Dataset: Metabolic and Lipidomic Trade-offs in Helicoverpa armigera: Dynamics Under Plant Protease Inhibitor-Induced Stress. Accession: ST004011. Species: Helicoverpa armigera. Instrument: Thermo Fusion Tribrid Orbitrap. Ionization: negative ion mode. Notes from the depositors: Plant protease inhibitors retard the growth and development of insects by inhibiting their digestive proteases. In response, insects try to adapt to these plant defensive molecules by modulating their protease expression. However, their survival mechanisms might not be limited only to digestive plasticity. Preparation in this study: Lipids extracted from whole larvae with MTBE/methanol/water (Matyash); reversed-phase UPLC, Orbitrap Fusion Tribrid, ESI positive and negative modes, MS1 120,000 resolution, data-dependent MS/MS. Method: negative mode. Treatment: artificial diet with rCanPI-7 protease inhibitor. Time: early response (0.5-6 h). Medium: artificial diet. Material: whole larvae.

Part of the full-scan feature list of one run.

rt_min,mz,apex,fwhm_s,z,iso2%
12.17,924.596,4.9e4,36,-,-
12.17,564.536,4.7e4,14,1,-
12.17,642.525,3.9e4,21,1,28
12.17,1161.735,2.1e4,36,1,-
12.17,1176.086,2.0e4,7,1,-
12.20,610.520,4.9e4,14,-,-
12.20,778.576,2.3e4,11,-,-
12.20,948.516,2.2e4,34,-,-
12.20,649.553,1.9e4,18,1,-
12.20,594.547,1.7e4,14,-,-
12.20,802.517,1.7e4,25,1,-
12.20,708.541,1.3e4,14,-,-
12.23,807.624,7.6e4,18,-,-
12.23,820.548,6.6e4,16,1,-
12.23,846.605,3.2e4,16,1,-
12.23,630.524,2.4e4,18,1,-
12.23,704.550,2.0e4,21,1,-
12.23,910.624,1.9e4,14,-,-
12.23,610.506,1.8e4,11,-,-
12.23,859.723,1.7e4,18,-,-
12.23,716.561,1.6e4,7,-,-
12.23,886.622,1.2e4,18,-,-
12.23,875.610,1.1e4,14,-,-
12.23,809.630,1.1e4,11,-,-
12.26,1034.554,7.0e4,27,-,-
12.26,627.531,6.5e4,18,1,-
12.26,1188.752,6.0e4,23,-,-
12.26,808.547,5.9e4,14,1,-
12.26,888.553,5.1e4,36,1,-
12.26,792.576,3.8e4,14,-,-
12.26,679.533,3.1e4,18,-,-
12.26,783.564,2.8e4,14,1,-
12.26,802.641,2.1e4,14,-,-
12.26,695.493,2.1e4,16,-,-
12.26,821.603,1.9e4,18,-,-
12.26,956.540,1.8e4,28,-,-
12.26,930.506,1.7e4,27,1,-
12.26,745.586,1.7e4,23,-,-
12.26,692.450,1.5e4,16,-,-
12.29,757.586,3.5e4,16,-,-
12.29,906.546,3.1e4,18,1,-
12.29,851.620,2.4e4,12,1,-
12.29,882.623,1.9e4,21,1,-
12.29,725.522,1.1e4,11,-,-
12.32,1023.585,1.8e4,16,-,-
12.32,860.562,1.4e4,11,-,-
12.35,886.579,8.6e4,20,1,13
12.35,1035.558,3.7e4,25,-,-
12.35,955.599,3.3e4,21,1,-
12.35,954.567,2.4e4,18,1,-
12.35,809.595,2.0e4,16,1,-
12.35,793.580,2.0e4,21,-,-
12.35,678.568,1.4e4,20,-,-
12.35,767.586,1.4e4,21,-,-
12.35,1024.528,1.3e4,21,-,-
12.35,957.543,1.1e4,21,-,-
12.35,876.535,1.1e4,14,-,-
12.35,712.611,9.6e3,11,-,-
12.38,602.529,7.9e4,14,1,28
12.38,888.615,7.4e4,21,-,-
12.38,717.593,4.4e4,14,1,-
12.38,700.601,2.5e4,11,-,-
12.38,680.546,2.1e4,16,-,-
12.38,955.725,1.3e4,14,-,-
12.38,992.584,1.1e4,43,-,-
12.38,1092.514,9.0e3,11,-,-
12.41,899.610,5.0e4,18,1,16
12.41,810.563,3.5e4,20,1,-
12.41,734.556,3.3e4,14,1,-
12.41,632.539,2.8e4,16,1,-
12.41,779.583,2.5e4,21,-,-
12.41,688.566,2.4e4,23,-,-
12.41,894.548,2.1e4,20,1,-
12.41,686.595,2.1e4,12,-,-
12.41,926.594,1.8e4,27,-,-
12.41,710.556,1.8e4,11,-,-
12.41,993.580,1.5e4,25,-,-
12.41,790.544,1.5e4,11,-,-
12.41,599.529,1.4e4,14,-,-
12.41,1170.529,1.3e4,25,-,-
12.41,980.562,1.2e4,21,-,-
12.41,878.550,1.2e4,11,-,-
12.41,596.563,1.1e4,23,-,-
12.41,1047.548,1.0e4,14,-,-
12.44,844.652,9.2e4,14,1,-
12.44,722.556,7.9e4,11,1,-
12.44,857.609,7.9e4,20,-,-
12.44,608.563,6.2e4,12,-,-
12.44,614.528,4.5e4,16,1,-
12.44,932.522,4.1e4,12,1,-
12.44,656.540,4.1e4,12,1,43
12.44,1102.542,3.2e4,25,1,-
12.44,832.650,3.2e4,16,1,-
12.44,293.212,3.0e4,50,-,-
12.44,729.592,2.6e4,16,-,-
12.44,760.578,2.2e4,18,-,-
12.44,620.562,1.8e4,12,-,-
12.44,652.587,1.6e4,11,-,-
12.44,1000.510,1.4e4,14,1,-
12.44,854.506,9.3e3,14,-,-
